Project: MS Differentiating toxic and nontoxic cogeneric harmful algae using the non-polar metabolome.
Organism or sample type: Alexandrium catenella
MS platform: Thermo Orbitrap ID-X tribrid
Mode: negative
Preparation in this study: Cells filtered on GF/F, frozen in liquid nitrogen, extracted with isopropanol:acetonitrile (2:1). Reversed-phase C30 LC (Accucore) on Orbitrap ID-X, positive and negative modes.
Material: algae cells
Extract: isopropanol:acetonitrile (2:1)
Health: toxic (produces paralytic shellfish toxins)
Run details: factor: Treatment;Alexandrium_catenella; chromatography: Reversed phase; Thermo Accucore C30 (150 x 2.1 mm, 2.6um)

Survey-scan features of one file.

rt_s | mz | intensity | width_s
206 | 769.562 | 8.8e4 | 3
206 | 236.996 | 8.8e4 | 8
206 | 370.994 | 8.7e4 | 6
206 | 573.419 | 8.6e4 | 3
206 | 300.992 | 8.3e4 | 13
206 | 601.029 | 7.9e4 | 5
206 | 1194.722 | 7.7e4 | 5
206 | 326.988 | 7.5e4 | 9
206 | 369.035 | 7.2e4 | 15
206 | 429.017 | 7.1e4 | 6
207 | 868.595 | 1.3e5 | 3
207 | 792.526 | 1.2e5 | 3
207 | 824.590 | 9.4e4 | 6
207 | 583.038 | 7.7e4 | 11
207 | 268.986 | 7.5e4 | 8
207 | 813.516 | 3.8e5 | 4
207 | 933.502 | 2.3e5 | 7
207 | 821.554 | 2.2e5 | 4
207 | 819.538 | 1.2e5 | 4
207 | 172.830 | 7.6e4 | 6
207 | 168.836 | 7.4e4 | 6
208 | 1161.892 | 2.7e5 | 3
208 | 836.573 | 1.9e5 | 5
208 | 1015.530 | 1.9e5 | 6
208 | 760.514 | 1.3e5 | 7
208 | 1539.058 | 1.1e5 | 3
208 | 1614.028 | 1.3e5 | 5
208 | 1654.991 | 1.1e5 | 6
209 | 793.510 | 3.0e5 | 2
209 | 1553.957 | 1.7e5 | 6
209 | 1145.682 | 1.2e5 | 6
209 | 793.475 | 1.1e5 | 4
209 | 750.520 | 8.5e4 | 3
209 | 835.569 | 2.7e5 | 5
209 | 173.435 | 2.4e5 | 5
209 | 1537.049 | 2.0e5 | 6
209 | 759.491 | 1.8e5 | 5
209 | 812.485 | 1.7e5 | 4
209 | 730.476 | 1.3e5 | 4
209 | 777.249 | 1.1e5 | 4
